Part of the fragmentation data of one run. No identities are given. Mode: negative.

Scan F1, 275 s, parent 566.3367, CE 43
284.2618 = 20; 283.2589 = 100; 282.2465 = 8; 281.2422 = 36; 224.0646 = 16; 168.0399 = 4; 152.9917 = 4

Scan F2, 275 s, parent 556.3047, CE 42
284.2618 = 20; 283.2584 = 100; 282.2448 = 10; 281.2428 = 39; 279.2271 = 9; 224.0654 = 17; 168.0398 = 8; 152.9917 = 5

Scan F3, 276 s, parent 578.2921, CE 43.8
518.0436 = 5; 447.3222 = 5; 423.9949 = 4; 375.9261 = 7; 359.9840 = 8; 350.9836 = 6; 329.9642 = 8; 307.2593 = 5; 306.2467 = 24; 305.2412 = 59; 304.2305 = 24; 304.1872 = 5; 304.1610 = 5; 303.2274 = 100; 297.2755 = 7; 290.9726 = 7; 259.2359 = 17; 242.0764 = 13; 241.9908 = 5; 231.2043 = 5; 224.0651 = 74; 224.0248 = 5; 223.9834 = 5; 217.1924 = 6; 205.1929 = 7; 193.0073 = 5; 191.1031 = 5; 186.9648 = 6; 180.9807 = 4; 172.9981 = 5; 168.0381 = 39; 152.9910 = 17; 143.0678 = 5; 138.8438 = 5; 122.9816 = 6; 121.1016 = 5

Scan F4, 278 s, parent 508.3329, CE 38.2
284.2597 = 18; 283.2596 = 100; 224.0650 = 11; 168.0389 = 5

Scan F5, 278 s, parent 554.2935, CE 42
283.2579 = 43; 282.2467 = 10; 281.2421 = 56; 280.2285 = 24; 279.2274 = 100; 269.2419 = 9; 242.0752 = 7; 224.0638 = 23; 168.0385 = 9; 152.9915 = 6

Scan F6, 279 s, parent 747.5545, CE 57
266.9792 = 5; 169.0406 = 5; 168.0386 = 100

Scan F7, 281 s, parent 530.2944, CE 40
256.2312 = 20; 255.2283 = 100; 224.0659 = 9; 168.0396 = 6

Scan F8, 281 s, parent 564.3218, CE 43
283.2574 = 29; 282.2483 = 8; 281.2426 = 51; 280.2306 = 14; 279.2270 = 100; 242.0723 = 5; 224.0638 = 11; 168.0389 = 8; 152.9918 = 5

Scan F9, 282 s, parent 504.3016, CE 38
283.2575 = 22; 282.2480 = 13; 281.2424 = 47; 280.2317 = 20; 279.2277 = 100; 224.0635 = 14; 168.0378 = 10; 152.9923 = 12; 122.9814 = 4

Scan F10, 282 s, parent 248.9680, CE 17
248.9675 = 100; 206.9772 = 2; 202.1145 = 2; 193.0160 = 1

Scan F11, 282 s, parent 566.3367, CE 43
284.2625 = 22; 283.2574 = 100; 282.2466 = 20; 281.2422 = 53; 242.0745 = 4; 224.0648 = 21; 168.0407 = 7; 152.9941 = 5

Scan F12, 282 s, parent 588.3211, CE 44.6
573.4464 = 11; 553.4211 = 16; 491.9813 = 10; 482.0111 = 12; 480.9834 = 11; 450.9727 = 13; 422.9704 = 12; 420.9895 = 10; 417.5118 = 17; 413.2801 = 10; 393.9742 = 12; 337.0114 = 13; 328.9651 = 10; 313.2307 = 10; 306.2457 = 21; 305.2421 = 100; 304.2277 = 39; 303.2273 = 52; 300.9973 = 11; 295.2204 = 20; 242.0766 = 19; 231.2048 = 10; 225.2185 = 13; 224.0649 = 45; 201.1071 = 20; 199.9914 = 12; 196.0520 = 11; 177.1493 = 10; 171.0944 = 19; 168.9797 = 15; 168.0373 = 21; 152.9919 = 21; 151.1078 = 15; 146.9805 = 9; 146.0693 = 11; 125.0952 = 9

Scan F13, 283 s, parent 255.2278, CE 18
255.2271 = 100; 228.9367 = 3; 228.0280 = 3; 227.9915 = 10; 217.0166 = 2; 212.2039 = 4; 211.2040 = 3; 203.8309 = 6; 201.8273 = 15; 193.9986 = 7; 190.0147 = 5; 185.0592 = 4; 182.9838 = 3; 175.0399 = 42; 168.1164 = 6; 160.9925 = 3; 152.9963 = 2; 152.0570 = 7; 142.9840 = 3; 133.9950 = 2; 129.0516 = 2

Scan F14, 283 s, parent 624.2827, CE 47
605.9827 = 7; 570.9540 = 7; 556.9382 = 9; 476.4799 = 9; 474.9913 = 8; 470.4660 = 8; 463.4763 = 16; 443.9483 = 7; 427.9546 = 8; 396.0378 = 7; 358.9796 = 9; 339.3207 = 7; 302.9648 = 7; 288.9766 = 9; 279.0121 = 9; 272.1614 = 9; 256.2282 = 13; 255.2260 = 100; 253.0054 = 11; 239.9849 = 8; 236.9908 = 8; 173.0002 = 10; 168.0274 = 16; 156.9874 = 10; 154.9902 = 24; 137.0020 = 8; 130.9541 = 15; 129.0951 = 10; 129.0521 = 76; 129.0085 = 18; 128.9552 = 15; 128.0066 = 38; 112.9802 = 9; 111.0751 = 8; 109.9840 = 8; 108.8974 = 28

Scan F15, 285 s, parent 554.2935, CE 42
283.2589 = 23; 282.2456 = 8; 281.2418 = 30; 280.2300 = 29; 279.2270 = 100; 269.2425 = 9; 224.0654 = 19; 168.0387 = 12; 152.9924 = 5

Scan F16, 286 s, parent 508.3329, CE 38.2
350.9736 = 5; 284.2606 = 31; 284.2274 = 6; 283.2589 = 100; 227.1961 = 21; 226.9881 = 5; 224.0626 = 17; 168.0351 = 9; 157.1159 = 5; 152.9905 = 9

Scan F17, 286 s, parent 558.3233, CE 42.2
285.2670 = 4; 284.2631 = 33; 283.2581 = 100; 283.2188 = 6; 281.2419 = 14; 242.0759 = 4; 224.0644 = 21; 168.0381 = 6; 152.9898 = 4

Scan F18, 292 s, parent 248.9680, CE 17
248.9671 = 100; 210.9915 = 1; 202.9841 = 2; 179.0005 = 3; 164.9953 = 2; 134.0353 = 1; 126.8538 = 3; 108.9859 = 2; 108.0428 = 1

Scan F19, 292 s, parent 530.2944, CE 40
256.2303 = 20; 255.2278 = 100; 224.0656 = 10

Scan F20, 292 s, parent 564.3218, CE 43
486.9765 = 4; 354.2689 = 5; 350.9647 = 5; 338.9973 = 4; 328.9741 = 7; 324.2918 = 6; 287.9881 = 5; 283.2573 = 18; 282.2426 = 14; 281.2422 = 62; 280.2296 = 34; 279.2652 = 5; 279.2278 = 100; 271.2218 = 8; 254.9812 = 6; 242.0722 = 4; 225.2184 = 5; 224.0643 = 24; 224.0343 = 7; 169.0346 = 4; 168.0394 = 10; 152.9908 = 10; 101.0026 = 5

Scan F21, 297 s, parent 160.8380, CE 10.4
160.8374 = 100; 119.0101 = 51; 110.1449 = 6

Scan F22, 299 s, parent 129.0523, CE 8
129.0503 = 100; 127.0539 = 6

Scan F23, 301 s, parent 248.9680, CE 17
248.9678 = 100; 228.9863 = 1; 228.9596 = 2; 223.9712 = 1; 220.9798 = 2; 204.9858 = 2; 186.9791 = 2

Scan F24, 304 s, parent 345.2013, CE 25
345.1997 = 100; 343.1886 = 5; 328.9589 = 6; 328.1982 = 8; 301.2094 = 6; 300.1954 = 27; 299.1957 = 72; 297.1787 = 4; 288.9532 = 6; 285.1676 = 7; 284.1668 = 4; 283.1649 = 21; 259.0281 = 5; 252.9779 = 3; 251.0377 = 3; 248.9719 = 4; 244.1660 = 4; 244.0141 = 5; 205.0993 = 4; 193.0797 = 4; 185.0902 = 5; 182.9869 = 3; 173.0189 = 4; 169.1680 = 8; 147.0808 = 4; 147.0048 = 5; 146.9710 = 5; 145.0273 = 3; 143.0798 = 5; 137.9948 = 5; 137.0949 = 6; 123.0705 = 4; 119.0137 = 12; 101.0206 = 8

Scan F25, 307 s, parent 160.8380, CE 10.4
160.8363 = 100; 144.9895 = 16; 134.0349 = 13; 119.0436 = 3; 118.0261 = 80; 113.9878 = 17; 113.0014 = 36; 101.0235 = 11

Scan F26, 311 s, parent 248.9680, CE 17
248.9676 = 100; 198.9784 = 1; 198.9489 = 1; 137.0147 = 1; 128.9918 = 1; 126.0551 = 1; 120.0455 = 2; 119.0106 = 1

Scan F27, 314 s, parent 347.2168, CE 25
347.2173 = 100; 329.2087 = 5; 328.9904 = 1; 327.9683 = 2; 327.0228 = 2; 326.9850 = 2; 318.1799 = 2; 307.9909 = 1; 302.2123 = 15; 301.2141 = 26; 300.9965 = 2; 299.1930 = 1; 294.1612 = 2; 286.1764 = 2; 285.1829 = 12; 284.1749 = 3; 282.9766 = 1; 269.2135 = 1; 264.9967 = 2; 263.0288 = 2; 259.9920 = 2; 227.0112 = 1; 203.0265 = 2; 201.9908 = 2; 185.0601 = 1; 175.0396 = 2; 170.9864 = 2; 154.8754 = 2; 153.9841 = 1; 153.0273 = 2; 149.0095 = 1; 142.9799 = 2; 139.0396 = 2; 133.0615 = 1; 127.8558 = 2; 109.0623 = 7

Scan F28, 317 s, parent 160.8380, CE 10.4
145.8844 = 100; 142.0284 = 57; 140.9923 = 29; 119.0443 = 41; 118.0282 = 99; 114.9954 = 37

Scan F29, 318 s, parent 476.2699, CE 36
283.2595 = 32; 282.2451 = 14; 281.2420 = 48; 280.2299 = 19; 279.2268 = 100; 196.0333 = 26; 140.0080 = 9

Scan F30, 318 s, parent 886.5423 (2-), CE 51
888.5524 = 5; 886.5394 = 13; 600.3091 = 6; 582.3025 = 5; 581.3091 = 4; 482.9786 = 5; 458.9807 = 4; 420.2536 = 9; 419.2488 = 9; 305.2410 = 40; 304.2307 = 52; 303.2274 = 58; 298.0390 = 4; 298.0169 = 5; 297.0323 = 10; 297.0065 = 4; 285.2652 = 5; 284.2618 = 48; 283.2596 = 100; 272.9896 = 5; 259.2364 = 9; 259.0173 = 7; 242.0109 = 17; 241.0069 = 72; 240.9752 = 5; 223.9983 = 6; 222.9960 = 14; 205.1899 = 5; 153.9957 = 7; 152.9922 = 41; 134.9803 = 4; 118.9880 = 5

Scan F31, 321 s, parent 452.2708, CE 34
283.2545 = 7; 257.2321 = 4; 256.2326 = 19; 255.2280 = 100; 196.0350 = 11; 152.9919 = 7; 140.0067 = 7

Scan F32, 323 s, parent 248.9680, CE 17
248.9673 = 100; 228.9859 = 2; 209.9815 = 5; 205.1560 = 3; 205.0058 = 2; 202.9568 = 1; 202.0105 = 6; 192.0022 = 3; 159.0414 = 2; 136.0059 = 4; 129.0092 = 3; 115.0158 = 1; 100.9955 = 1

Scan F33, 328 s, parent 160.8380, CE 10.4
160.8380 = 100; 143.8854 = 47; 133.0247 = 59; 116.9940 = 81; 114.9954 = 66; 100.0459 = 27

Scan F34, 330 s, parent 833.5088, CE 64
582.9900 = 5; 535.0145 = 4; 438.9228 = 4; 284.2609 = 5; 283.2576 = 6; 281.2434 = 32; 280.2309 = 23; 279.2288 = 68; 259.0162 = 6; 256.2319 = 18; 255.2281 = 100; 253.2162 = 6; 241.0059 = 55; 222.9969 = 16; 154.0146 = 4; 152.9919 = 37

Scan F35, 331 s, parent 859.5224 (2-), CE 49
862.5463 = 8; 861.5366 = 21; 581.3011 = 12; 419.2463 = 10; 297.0300 = 8; 284.2626 = 8; 283.2591 = 88; 283.2224 = 4; 281.2423 = 13; 280.2316 = 14; 279.2279 = 100; 259.0168 = 6; 255.2268 = 7; 241.0067 = 73; 222.9979 = 13; 152.9923 = 32

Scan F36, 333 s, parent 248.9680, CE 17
248.9680 = 100; 229.9843 = 3; 228.9808 = 1; 218.9477 = 1; 206.0250 = 3; 168.9844 = 1; 146.0564 = 1; 137.9061 = 4; 132.9916 = 1; 115.0027 = 1; 114.9880 = 2; 112.9323 = 1

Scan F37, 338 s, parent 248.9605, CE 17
231.0269 = 5; 209.0034 = 27; 203.9999 = 30; 191.0152 = 70; 189.0144 = 6; 186.9744 = 28; 160.9970 = 26; 154.9881 = 26; 151.9757 = 7; 139.1586 = 10; 139.0199 = 8; 113.9847 = 13; 112.9822 = 100; 112.9582 = 23

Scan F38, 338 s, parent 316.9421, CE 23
113.9860 = 5; 112.9824 = 100

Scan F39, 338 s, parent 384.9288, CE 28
112.9823 = 100

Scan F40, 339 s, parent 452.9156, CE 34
112.9822 = 100

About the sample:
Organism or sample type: Homo sapiens
Instrument: Agilent 6550 QTOF
Preparation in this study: Chloroform-methanol (2:1) extraction split into aqueous and organic fractions, reconstituted in methanol-water with reserpine internal standard; HILIC and RPLC on Agilent 6550 Q-TOF, positive and negative ionization.
Study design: Case-control metabolomics of follicular fluid from women undergoing IVF, comparing women with unexplained infertility to controls whose male partners had abnormal semen parameters. Samples were analysed by HILIC and reversed-phase LC-MS/MS in positive and negative modes.
Sample: material: follicular fluid; method: HILIC negative mode; fertility status: Control; sample source: Follicular fluid
Dataset: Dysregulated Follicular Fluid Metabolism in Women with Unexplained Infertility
